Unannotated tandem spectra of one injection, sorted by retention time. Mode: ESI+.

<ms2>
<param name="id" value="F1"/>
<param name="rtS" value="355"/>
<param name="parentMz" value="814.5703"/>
<mz>184.0730 341.3042 603.5225 627.5260 628.5391 629.5375 673.5067 756.5485 797.5419 806.5590</mz>
<intensity>21 8 9 28 85 100 11 80 8 10</intensity>
</ms2>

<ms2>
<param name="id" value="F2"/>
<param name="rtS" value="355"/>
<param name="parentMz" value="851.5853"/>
<mz>341.3192 591.5244 623.5015 651.5366 651.5745 652.5356 666.5540 764.5143 768.5789 834.5651</mz>
<intensity>3 3 7 45 4 100 55 6 3 9</intensity>
</ms2>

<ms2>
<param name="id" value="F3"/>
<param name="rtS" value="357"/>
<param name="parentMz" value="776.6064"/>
<mz>184.0726 277.2127 479.2596 591.5190 591.5388 603.5273 604.5359 635.5004 647.4230 718.5426</mz>
<intensity>22 3 3 5 8 8 65 100 2 6</intensity>
</ms2>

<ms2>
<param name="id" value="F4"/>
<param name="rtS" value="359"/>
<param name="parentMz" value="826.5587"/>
<mz>184.0720 341.3010 599.4968 627.5325 651.5243 685.5334 768.5446 783.4128 808.4985 826.5569</mz>
<intensity>9 3 3 43 14 2 19 2 2 100</intensity>
</ms2>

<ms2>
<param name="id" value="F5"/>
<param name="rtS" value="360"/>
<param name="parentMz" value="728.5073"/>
<mz>146.9867 184.0730 277.2256 523.4462 523.4785 545.4507 587.5125 669.4348 669.4580 728.5172</mz>
<intensity>9 2 3 4 9 21 9 2 11 100</intensity>
</ms2>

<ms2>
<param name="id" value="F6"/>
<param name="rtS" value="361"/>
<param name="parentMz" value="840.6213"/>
<mz>184.0730 600.5068 653.5386 654.5573 655.5558 741.5154 782.5663 823.5327</mz>
<intensity>14 3 3 5 22 4 100 6</intensity>
</ms2>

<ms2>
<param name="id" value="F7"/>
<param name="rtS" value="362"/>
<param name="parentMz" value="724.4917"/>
<mz>271.1518 277.2193 724.4946</mz>
<intensity>3 10 100</intensity>
</ms2>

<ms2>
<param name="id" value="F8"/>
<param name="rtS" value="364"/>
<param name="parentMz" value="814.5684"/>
<mz>184.0735 283.2625 550.3328 629.5475 673.5161 806.5673 807.5863 814.5675</mz>
<intensity>13 3 1 19 12 19 1 100</intensity>
</ms2>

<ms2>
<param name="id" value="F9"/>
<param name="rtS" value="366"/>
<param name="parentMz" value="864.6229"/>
<mz>184.0734 806.5659 864.6193</mz>
<intensity>10 100 18</intensity>
</ms2>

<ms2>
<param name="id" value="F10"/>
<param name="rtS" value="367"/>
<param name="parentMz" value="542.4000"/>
<mz>57.0761 253.0330 277.2106 467.3041 525.3517 542.4022</mz>
<intensity>3 5 1 8 5 100</intensity>
</ms2>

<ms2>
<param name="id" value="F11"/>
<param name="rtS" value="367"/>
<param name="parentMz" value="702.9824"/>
<mz>121.0645 184.0714 233.1879 277.2152 278.2173 335.2165 405.1789 427.3051 561.4711 702.9812</mz>
<intensity>8 4 11 16 4 11 6 7 18 100</intensity>
</ms2>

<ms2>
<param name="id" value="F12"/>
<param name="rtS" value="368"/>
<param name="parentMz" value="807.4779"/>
<mz>86.0979 125.0003 184.0733 185.0766 804.9939</mz>
<intensity>2 5 100 22 5</intensity>
</ms2>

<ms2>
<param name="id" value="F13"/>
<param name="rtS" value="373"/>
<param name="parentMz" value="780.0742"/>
<mz>184.0736 185.0751 575.5192 597.4831 721.4813 758.5654 759.5733 760.5710 761.5804 778.0493</mz>
<intensity>58 5 3 26 26 71 100 35 7 4</intensity>
</ms2>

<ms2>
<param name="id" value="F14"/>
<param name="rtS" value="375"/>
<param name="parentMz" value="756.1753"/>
<mz>184.0734 184.0895</mz>
<intensity>100 15</intensity>
</ms2>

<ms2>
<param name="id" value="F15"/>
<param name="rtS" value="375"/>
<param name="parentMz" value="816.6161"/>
<mz>184.0729 675.5303 758.5651 808.5864</mz>
<intensity>17 3 100 3</intensity>
</ms2>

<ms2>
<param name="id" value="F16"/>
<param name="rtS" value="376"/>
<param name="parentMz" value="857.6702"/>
<mz>184.0723 219.1746 479.3356 576.5035 600.2785 758.5686 797.5148</mz>
<intensity>15 3 2 2 2 100 10</intensity>
</ms2>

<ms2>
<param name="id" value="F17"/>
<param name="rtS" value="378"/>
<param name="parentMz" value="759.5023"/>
<mz>86.0978 124.9999 184.0728 185.0758 757.1498</mz>
<intensity>2 6 100 29 5</intensity>
</ms2>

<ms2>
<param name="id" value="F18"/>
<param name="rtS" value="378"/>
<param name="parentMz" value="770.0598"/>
<mz>184.0718 579.5326 580.5362 581.5355 597.4749 600.5042 752.5534 758.5676 759.5664 770.0516</mz>
<intensity>10 15 100 10 5 8 8 28 15 4</intensity>
</ms2>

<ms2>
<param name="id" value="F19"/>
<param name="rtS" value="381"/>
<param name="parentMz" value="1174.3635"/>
<mz>184.0703 747.4754 758.5739 780.5463 784.5819 785.5803 790.5676 806.5652 807.5780 808.5837</mz>
<intensity>17 15 55 44 82 14 11 100 12 18</intensity>
</ms2>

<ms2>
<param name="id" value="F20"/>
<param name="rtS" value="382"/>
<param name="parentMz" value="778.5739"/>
<mz>184.0721 579.5311 606.5447 623.5014 637.5150 735.4311</mz>
<intensity>10 15 3 12 100 2</intensity>
</ms2>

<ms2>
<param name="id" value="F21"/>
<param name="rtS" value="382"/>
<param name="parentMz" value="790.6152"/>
<mz>86.0978 124.9999 184.0728 480.3431 550.3278 649.5172 788.0444</mz>
<intensity>3 6 100 4 11 68 6</intensity>
</ms2>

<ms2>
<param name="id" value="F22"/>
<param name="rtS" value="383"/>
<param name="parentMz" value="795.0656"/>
<mz>184.0739 185.0763 186.0763 579.5427 605.5454 606.5556 653.5436 784.5786 785.6013 795.0538</mz>
<intensity>82 34 34 15 100 19 43 20 15 12</intensity>
</ms2>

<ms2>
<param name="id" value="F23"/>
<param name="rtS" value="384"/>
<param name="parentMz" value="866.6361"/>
<mz>184.0731 568.3432 625.5198 626.5161 626.5509 681.5724 725.5092 767.5330 807.5769 808.5831</mz>
<intensity>12 3 6 8 3 12 2 11 3 100</intensity>
</ms2>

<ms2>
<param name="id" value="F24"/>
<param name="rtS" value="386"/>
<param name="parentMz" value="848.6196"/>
<mz>184.0726 749.5329 771.5173 790.5698 848.6240</mz>
<intensity>13 2 2 100 23</intensity>
</ms2>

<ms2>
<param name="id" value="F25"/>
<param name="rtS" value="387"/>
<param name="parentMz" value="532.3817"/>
<mz>57.0702 121.0624 209.1223 233.1808 277.2167 315.1699 321.2481 403.2338 515.3558 532.3829</mz>
<intensity>2 2 3 2 5 2 2 12 33 100</intensity>
</ms2>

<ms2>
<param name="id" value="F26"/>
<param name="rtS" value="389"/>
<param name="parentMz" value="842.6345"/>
<mz>184.0731 659.4978 783.4942 784.5791 842.6317</mz>
<intensity>12 5 5 100 15</intensity>
</ms2>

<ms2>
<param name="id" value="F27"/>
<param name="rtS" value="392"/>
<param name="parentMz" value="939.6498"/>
<mz>184.0659 796.5995 797.5743 808.5743 808.6077 939.6479</mz>
<intensity>4 5 16 7 4 100</intensity>
</ms2>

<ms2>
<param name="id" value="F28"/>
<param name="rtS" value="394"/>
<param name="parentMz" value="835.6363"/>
<mz>184.0732 185.0757 364.2607 385.2719 607.5034 748.5259</mz>
<intensity>100 13 10 25 7 74</intensity>
</ms2>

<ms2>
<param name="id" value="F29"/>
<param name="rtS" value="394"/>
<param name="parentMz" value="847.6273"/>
<mz>184.0733 364.2609 368.1971 385.2709 607.5057 748.5262 760.5804 786.4642 787.4787 847.6186</mz>
<intensity>10 10 4 25 7 93 14 4 72 100</intensity>
</ms2>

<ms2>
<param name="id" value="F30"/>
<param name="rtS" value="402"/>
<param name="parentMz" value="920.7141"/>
<mz>184.0675 627.5386 651.5359 761.6167 860.5699 903.4107 920.7150</mz>
<intensity>1 1 1 2 1 1 100</intensity>
</ms2>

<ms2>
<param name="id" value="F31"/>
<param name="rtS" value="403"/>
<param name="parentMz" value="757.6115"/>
<mz>184.0735 185.0741 387.2951 574.4824 615.5380 616.5352 698.4626 735.5604 739.6112 755.1987</mz>
<intensity>100 4 5 4 11 98 13 6 9 4</intensity>
</ms2>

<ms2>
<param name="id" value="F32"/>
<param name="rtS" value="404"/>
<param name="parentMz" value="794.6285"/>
<mz>184.0728 651.5325 652.5374 653.5394</mz>
<intensity>12 7 16 100</intensity>
</ms2>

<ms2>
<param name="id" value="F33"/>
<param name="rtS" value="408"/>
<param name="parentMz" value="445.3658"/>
<mz>89.0623 210.1191 233.1955 277.2182 289.2869 307.2858 316.1831 324.9901 428.3168 445.3618</mz>
<intensity>12 12 16 13 22 9 33 14 54 100</intensity>
</ms2>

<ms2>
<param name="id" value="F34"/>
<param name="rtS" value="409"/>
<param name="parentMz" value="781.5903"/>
<mz>124.9970 184.0742 185.0722 526.3301 612.5430 639.5450 640.5432 781.5787</mz>
<intensity>1 14 3 1 1 1 16 100</intensity>
</ms2>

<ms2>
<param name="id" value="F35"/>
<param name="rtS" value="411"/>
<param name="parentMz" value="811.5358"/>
<mz>124.9996 184.0728 185.0758 809.0070</mz>
<intensity>4 100 17 4</intensity>
</ms2>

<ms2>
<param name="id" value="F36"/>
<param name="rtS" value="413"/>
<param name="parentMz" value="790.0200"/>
<mz>125.0004 184.0728 185.0759 186.0773 187.0800</mz>
<intensity>5 100 36 27 4</intensity>
</ms2>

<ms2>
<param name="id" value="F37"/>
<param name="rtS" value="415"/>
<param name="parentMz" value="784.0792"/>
<mz>86.0955 124.9982 184.0725 185.0774 628.5482 784.0736</mz>
<intensity>3 4 100 13 2 3</intensity>
</ms2>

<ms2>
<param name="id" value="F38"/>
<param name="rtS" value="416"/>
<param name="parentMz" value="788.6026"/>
<mz>124.9996 184.0728 185.0759 186.0772 786.0881 788.6036</mz>
<intensity>1 27 8 3 1 100</intensity>
</ms2>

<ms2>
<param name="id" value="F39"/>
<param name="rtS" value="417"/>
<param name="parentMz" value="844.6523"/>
<mz>184.0728 604.5364 745.5543 786.5975 844.6537</mz>
<intensity>13 4 4 100 21</intensity>
</ms2>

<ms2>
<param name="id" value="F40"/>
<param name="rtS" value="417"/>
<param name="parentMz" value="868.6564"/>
<mz>184.0725 627.5338 628.5381 765.4536 768.5546 769.5526 808.5002 808.5314 810.5982 868.6542</mz>
<intensity>14 16 41 5 13 60 10 3 100 37</intensity>
</ms2>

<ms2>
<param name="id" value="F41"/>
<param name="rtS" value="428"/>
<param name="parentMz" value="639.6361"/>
<mz>88.1135 264.2647 510.2771 516.5068 534.5209 552.5320 566.3367 622.4006 622.4212 639.6361</mz>
<intensity>32 13 7 6 45 13 6 13 11 100</intensity>
</ms2>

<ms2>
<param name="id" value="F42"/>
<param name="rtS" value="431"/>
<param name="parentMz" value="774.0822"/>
<mz>184.0752 185.0737 632.5492</mz>
<intensity>100 15 72</intensity>
</ms2>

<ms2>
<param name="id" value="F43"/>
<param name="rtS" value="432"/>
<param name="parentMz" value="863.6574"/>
<mz>184.0733 185.0759 385.2735 392.2921 635.5403 762.5798 762.6052 776.5564 781.5558 805.5701</mz>
<intensity>29 5 29 25 10 17 14 100 11 6</intensity>
</ms2>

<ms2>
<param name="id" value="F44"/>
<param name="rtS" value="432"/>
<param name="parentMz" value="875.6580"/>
<mz>385.2742 392.2988 635.5391 651.5499 762.5962 776.5547 788.6104 814.4741 815.5082 875.6577</mz>
<intensity>19 7 11 6 7 69 7 7 100 31</intensity>
</ms2>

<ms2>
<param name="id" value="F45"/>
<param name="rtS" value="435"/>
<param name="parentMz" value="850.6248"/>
<mz>184.0712 185.0740 343.1959 651.5314 762.5887 763.5998 790.5008 790.5378 792.5828 850.6272</mz>
<intensity>15 1 1 1 7 34 9 1 1 100</intensity>
</ms2>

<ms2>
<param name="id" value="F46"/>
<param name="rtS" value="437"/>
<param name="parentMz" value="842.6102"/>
<mz>197.0797 237.1118 509.3581 782.4831 783.5319 784.5853 793.5646 807.5865 825.6013 842.6041</mz>
<intensity>24 3 3 4 5 10 2 12 38 100</intensity>
</ms2>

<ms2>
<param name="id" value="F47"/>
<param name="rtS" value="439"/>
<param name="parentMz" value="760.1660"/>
<mz>124.9995 184.0719 185.0765 618.5513</mz>
<intensity>6 100 5 7</intensity>
</ms2>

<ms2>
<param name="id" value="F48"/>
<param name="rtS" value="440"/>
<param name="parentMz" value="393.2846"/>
<mz>113.1314 149.0231 150.0268 151.0294 151.0370</mz>
<intensity>7 75 71 100 15</intensity>
</ms2>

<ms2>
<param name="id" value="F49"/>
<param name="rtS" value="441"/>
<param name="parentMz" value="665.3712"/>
<mz>215.1450 264.2689 282.2831 548.5360 566.5469 566.5753 567.2605 605.3076 623.3234 648.4177</mz>
<intensity>7 26 7 100 43 8 10 8 21 10</intensity>
</ms2>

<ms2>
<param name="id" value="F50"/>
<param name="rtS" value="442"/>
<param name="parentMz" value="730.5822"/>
<mz>307.2941 337.2744 338.2776 339.2816 392.2927 393.2946 394.2961 587.5544 589.5526 728.1881</mz>
<intensity>4 23 39 22 12 23 16 5 100 3</intensity>
</ms2>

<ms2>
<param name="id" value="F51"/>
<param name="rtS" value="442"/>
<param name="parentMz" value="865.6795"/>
<mz>184.0717 387.2895 392.2883 637.5303 637.5705 651.5344 764.6152 778.5654 778.5895 807.5694</mz>
<intensity>48 51 7 22 8 9 15 55 13 100</intensity>
</ms2>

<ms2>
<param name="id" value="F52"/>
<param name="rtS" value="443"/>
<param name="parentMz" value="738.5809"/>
<mz>126.0191 173.0816 293.2238 313.2659 393.2425 580.5096 613.5692 623.5190 678.5099 738.5738</mz>
<intensity>22 2 8 2 2 27 21 3 6 100</intensity>
</ms2>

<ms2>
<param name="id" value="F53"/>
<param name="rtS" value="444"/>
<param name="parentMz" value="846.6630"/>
<mz>184.0723 606.5604 661.6130 786.5049 787.5924 788.6118 846.6608</mz>
<intensity>18 4 14 3 2 100 28</intensity>
</ms2>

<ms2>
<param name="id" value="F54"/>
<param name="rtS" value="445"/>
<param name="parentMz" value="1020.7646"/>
<mz>289.2886 417.3816 427.3420 445.3665 559.3832 975.5125 1003.4832 1012.1038 1012.1378 1020.7630</mz>
<intensity>2 1 1 33 2 1 6 1 2 100</intensity>
</ms2>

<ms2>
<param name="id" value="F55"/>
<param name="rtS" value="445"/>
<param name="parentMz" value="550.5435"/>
<mz>252.2710 264.2710 265.2696 266.2754 282.2698 283.2841 467.2468 490.2635 532.5377 550.5453</mz>
<intensity>3 10 26 13 9 9 3 11 3 100</intensity>
</ms2>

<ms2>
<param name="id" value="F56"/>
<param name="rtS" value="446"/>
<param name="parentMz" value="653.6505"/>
<mz>88.1135 252.2632 264.2687 282.2769 530.5331 548.5444 566.5472 618.5141 653.6499</mz>
<intensity>28 2 19 3 3 38 20 4 100</intensity>
</ms2>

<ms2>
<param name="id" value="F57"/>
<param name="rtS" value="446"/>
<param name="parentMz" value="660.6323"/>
<mz>308.2926 313.2714 314.2787 315.2813 337.2746 363.2885 387.2831 625.5146 643.5252 660.6362</mz>
<intensity>15 55 61 34 28 23 13 67 71 100</intensity>
</ms2>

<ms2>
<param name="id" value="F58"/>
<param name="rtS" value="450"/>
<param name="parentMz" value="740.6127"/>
<mz>100.1140 146.9874 313.2819 350.3471 599.4963 625.4869 681.4799 681.5123 699.3065 723.4283</mz>
<intensity>15 5 6 18 100 7 12 7 5 5</intensity>
</ms2>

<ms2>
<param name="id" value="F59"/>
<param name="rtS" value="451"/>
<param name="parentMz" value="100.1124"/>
<mz>53.0458 54.8921 55.0577 83.0878 100.1138</mz>
<intensity>2 3 100 71 100</intensity>
</ms2>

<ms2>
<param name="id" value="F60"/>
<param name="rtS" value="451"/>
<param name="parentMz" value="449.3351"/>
<mz>59.0647 337.1674 449.3401</mz>
<intensity>63 14 100</intensity>
</ms2>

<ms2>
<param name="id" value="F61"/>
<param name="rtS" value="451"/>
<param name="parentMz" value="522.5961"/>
<mz>132.1393 522.5999</mz>
<intensity>18 100</intensity>
</ms2>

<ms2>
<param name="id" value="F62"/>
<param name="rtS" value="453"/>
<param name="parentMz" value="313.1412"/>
<mz>91.0559 149.0209 205.0849</mz>
<intensity>17 84 100</intensity>
</ms2>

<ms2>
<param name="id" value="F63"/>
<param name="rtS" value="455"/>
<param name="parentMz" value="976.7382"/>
<mz>235.1214 307.2985 445.3670 515.3642 586.4528 976.7339</mz>
<intensity>5 3 56 10 4 100</intensity>
</ms2>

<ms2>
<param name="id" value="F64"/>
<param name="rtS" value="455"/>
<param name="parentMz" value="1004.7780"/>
<mz>429.3722 627.5262 996.1112 1004.7659</mz>
<intensity>100 3 5 42</intensity>
</ms2>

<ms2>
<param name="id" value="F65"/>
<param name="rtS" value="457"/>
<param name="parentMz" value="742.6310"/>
<mz>100.1154 184.0715 337.2686 406.3057 579.5404 601.4902 601.5303 627.5356 707.5105 742.6337</mz>
<intensity>28 32 47 35 44 23 61 25 20 100</intensity>
</ms2>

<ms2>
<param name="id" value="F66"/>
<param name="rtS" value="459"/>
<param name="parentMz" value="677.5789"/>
<mz>59.0635 407.2583 579.5180 579.5397 677.5760</mz>
<intensity>17 2 12 32 100</intensity>
</ms2>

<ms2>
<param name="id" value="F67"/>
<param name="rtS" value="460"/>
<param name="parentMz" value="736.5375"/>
<mz>74.0964 233.1992 594.5576 611.2614 663.4568 693.5652 736.5472</mz>
<intensity>5 2 5 6 17 6 100</intensity>
</ms2>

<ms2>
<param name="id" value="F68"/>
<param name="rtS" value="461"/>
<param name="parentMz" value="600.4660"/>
<mz>57.0732 383.3188 383.3374 411.3478 415.2617 600.4618</mz>
<intensity>5 18 6 10 16 100</intensity>
</ms2>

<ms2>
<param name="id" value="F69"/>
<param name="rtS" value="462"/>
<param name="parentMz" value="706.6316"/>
<mz>88.0763 88.1118 100.1110 113.1349 184.0728 313.2756 314.2752 351.3208 393.2957 565.5571</mz>
<intensity>3 7 3 2 13 25 31 7 7 100</intensity>
</ms2>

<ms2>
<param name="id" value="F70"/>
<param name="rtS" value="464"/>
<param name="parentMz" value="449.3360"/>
<mz>59.0630 350.3449 449.3360</mz>
<intensity>21 2 100</intensity>
</ms2>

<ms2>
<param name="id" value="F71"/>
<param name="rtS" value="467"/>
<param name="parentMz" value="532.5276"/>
<mz>121.0641 133.0868 165.0929 177.1113 233.1888 277.2158 403.2324 515.3541 515.4061 532.5320</mz>
<intensity>7 9 8 8 9 20 33 100 21 9</intensity>
</ms2>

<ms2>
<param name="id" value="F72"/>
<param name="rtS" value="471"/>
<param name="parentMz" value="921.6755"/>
<mz>491.2971 591.4898 651.5350 651.5595 834.5942 836.6498 904.5440 921.6711</mz>
<intensity>33 2 1 2 2 1 2 100</intensity>
</ms2>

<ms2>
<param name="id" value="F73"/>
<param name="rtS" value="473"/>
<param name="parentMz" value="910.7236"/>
<mz>100.1121 197.0827 235.1367 575.5047 625.5244 850.4937 892.7582 907.8196 910.7263</mz>
<intensity>3 3 1 1 1 5 6 3 100</intensity>
</ms2>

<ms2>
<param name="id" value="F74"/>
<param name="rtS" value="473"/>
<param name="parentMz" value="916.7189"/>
<mz>429.3721 881.5737 899.6870 908.0843 916.7222</mz>
<intensity>100 3 3 3 33</intensity>
</ms2>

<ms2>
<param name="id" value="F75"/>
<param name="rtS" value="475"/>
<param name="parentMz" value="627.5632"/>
<mz>145.1094 173.1249 187.1131 237.1613 269.2191 269.2423 293.2367 311.2405 329.2524 385.2812</mz>
<intensity>10 40 11 19 27 13 21 40 44 100</intensity>
</ms2>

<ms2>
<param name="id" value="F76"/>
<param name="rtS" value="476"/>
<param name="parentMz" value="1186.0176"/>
<mz>591.4931 616.5670 617.5067 1186.0082</mz>
<intensity>35 2 100 33</intensity>
</ms2>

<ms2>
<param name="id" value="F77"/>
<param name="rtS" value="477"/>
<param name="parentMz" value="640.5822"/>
<mz>339.2949 340.2884 341.2919 605.5370 623.3270 640.5802</mz>
<intensity>14 18 13 49 3 100</intensity>
</ms2>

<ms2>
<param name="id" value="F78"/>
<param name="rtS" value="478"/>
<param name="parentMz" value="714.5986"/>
<mz>368.3327 369.3316 714.6027</mz>
<intensity>12 3 100</intensity>
</ms2>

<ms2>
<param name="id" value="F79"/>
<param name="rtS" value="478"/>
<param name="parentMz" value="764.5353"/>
<mz>102.1246 184.0714 406.2228 579.5372 623.4990</mz>
<intensity>4 14 3 100 21</intensity>
</ms2>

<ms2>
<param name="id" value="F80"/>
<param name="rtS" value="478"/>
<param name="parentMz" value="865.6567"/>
<mz>184.0688 433.1512 579.5274 780.5160 780.5536 805.4899 805.6061 807.5687 857.0217</mz>
<intensity>18 17 13 15 100 75 15 30 31</intensity>
</ms2>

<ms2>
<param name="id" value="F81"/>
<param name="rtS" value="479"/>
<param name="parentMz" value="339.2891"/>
<mz>98.9730 219.0517 339.2932</mz>
<intensity>2 4 100</intensity>
</ms2>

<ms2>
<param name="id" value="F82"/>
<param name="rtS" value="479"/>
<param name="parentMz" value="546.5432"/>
<mz>133.0818 151.0949 233.1882 277.2119 347.3117 417.2046 417.3342 529.3640 529.4523 546.5436</mz>
<intensity>9 44 25 10 19 25 31 14 42 100</intensity>
</ms2>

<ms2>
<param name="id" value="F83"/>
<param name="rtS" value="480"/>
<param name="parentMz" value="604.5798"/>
<mz>88.1117 89.0613 177.1048 195.1183 197.1310 266.2662 441.3260 475.3840 559.3691 604.5795</mz>
<intensity>8 11 10 30 12 9 8 8 9 100</intensity>
</ms2>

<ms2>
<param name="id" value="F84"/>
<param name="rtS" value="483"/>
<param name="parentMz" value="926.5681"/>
<mz>445.3596 651.5331 670.4233 718.4896 812.4540 864.3831 866.4819 918.0361 918.5750</mz>
<intensity>37 27 7 36 100 17 13 22 17</intensity>
</ms2>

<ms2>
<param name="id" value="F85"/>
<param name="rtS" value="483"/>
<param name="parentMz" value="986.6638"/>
<mz>282.2832 651.5321 652.5348 856.4672 901.5320 924.5821 926.5960 978.1216 983.5314 986.6586</mz>
<intensity>4 19 2 2 1 3 4 9 3 100</intensity>
</ms2>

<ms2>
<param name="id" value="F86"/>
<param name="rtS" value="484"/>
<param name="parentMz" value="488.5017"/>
<mz>121.0640 133.0862 165.0908 209.1168 233.1906 277.2158 321.2435 359.2038 471.3315 488.5060</mz>
<intensity>7 12 8 7 11 18 7 46 100 7</intensity>
</ms2>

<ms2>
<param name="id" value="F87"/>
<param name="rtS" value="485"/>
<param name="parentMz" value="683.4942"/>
<mz>666.4588 683.4986</mz>
<intensity>9 100</intensity>
</ms2>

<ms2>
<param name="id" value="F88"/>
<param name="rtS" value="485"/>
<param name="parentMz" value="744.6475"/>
<mz>100.1121 184.0713 430.3483 603.5332 659.4986 684.4999 744.6473</mz>
<intensity>16 24 14 100 5 3 32</intensity>
</ms2>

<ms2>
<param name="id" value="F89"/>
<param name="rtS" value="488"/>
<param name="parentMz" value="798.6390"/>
<mz>149.0226 167.0382 183.0640 391.2838 657.5190 687.5421 742.5302 755.4920 781.5257 781.6046</mz>
<intensity>18 9 14 100 14 6 24 16 30 22</intensity>
</ms2>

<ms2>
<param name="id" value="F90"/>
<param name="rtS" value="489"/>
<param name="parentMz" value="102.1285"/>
<mz>58.0676 60.0467 60.0842 74.0977 102.1295</mz>
<intensity>2 19 26 1 100</intensity>
</ms2>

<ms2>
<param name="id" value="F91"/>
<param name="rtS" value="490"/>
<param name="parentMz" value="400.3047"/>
<mz>57.0725 88.0718 88.1164 89.0583 121.0652 133.0846 271.1553 339.9687 383.2769 400.3107</mz>
<intensity>4 4 10 4 16 4 100 14 87 92</intensity>
</ms2>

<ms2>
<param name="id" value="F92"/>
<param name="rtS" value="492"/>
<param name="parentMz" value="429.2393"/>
<mz>163.1038 165.0899 177.0899 429.2398</mz>
<intensity>98 100 21 84</intensity>
</ms2>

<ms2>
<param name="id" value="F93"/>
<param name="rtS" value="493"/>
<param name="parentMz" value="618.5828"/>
<mz>88.0792 88.1070 88.1156 121.0635 228.2650</mz>
<intensity>100 40 20 47 97</intensity>
</ms2>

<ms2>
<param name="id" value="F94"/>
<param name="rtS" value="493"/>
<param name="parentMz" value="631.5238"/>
<mz>100.1144 631.5228</mz>
<intensity>6 100</intensity>
</ms2>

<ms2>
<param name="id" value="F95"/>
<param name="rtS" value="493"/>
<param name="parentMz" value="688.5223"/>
<mz>133.0983 341.2924 341.3066 503.3011 559.3796 671.5253 688.5222</mz>
<intensity>2 6 22 19 11 17 100</intensity>
</ms2>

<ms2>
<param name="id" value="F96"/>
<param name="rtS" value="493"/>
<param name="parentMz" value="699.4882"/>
<mz>120.9644 579.5287 601.5132 699.4844</mz>
<intensity>4 25 28 100</intensity>
</ms2>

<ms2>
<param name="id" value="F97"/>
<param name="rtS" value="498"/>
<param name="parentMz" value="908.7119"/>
<mz>100.1129 353.2073 603.5453 627.5134 627.5358 747.3707 813.3602 823.6572 900.0490 908.7044</mz>
<intensity>4 3 3 3 6 2 3 7 4 100</intensity>
</ms2>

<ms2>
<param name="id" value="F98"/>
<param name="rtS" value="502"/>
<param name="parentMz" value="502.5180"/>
<mz>88.1125 133.0853 227.1331 233.1879 373.1793 485.3298</mz>
<intensity>100 63 41 83 26 60</intensity>
</ms2>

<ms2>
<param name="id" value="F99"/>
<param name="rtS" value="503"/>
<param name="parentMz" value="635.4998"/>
<mz>635.3118 635.3569 635.4218 635.4496 635.4859 635.5076 635.5359 635.5771</mz>
<intensity>6 4 53 14 78 100 14 17</intensity>
</ms2>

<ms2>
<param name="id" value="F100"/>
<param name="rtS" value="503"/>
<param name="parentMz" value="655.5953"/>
<mz>637.6334</mz>
<intensity>100</intensity>
</ms2>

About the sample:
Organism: Rattus norvegicus
Treatment: 10 minutes exercise
Strain: high capacity runner (HCR)
Method: positive mode
Material: isolated skeletal muscle mitochondria (gastrocnemius)
Title: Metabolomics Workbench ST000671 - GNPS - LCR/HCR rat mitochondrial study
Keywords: Metabolomics Workbench, ST000671, MS analysis
Repository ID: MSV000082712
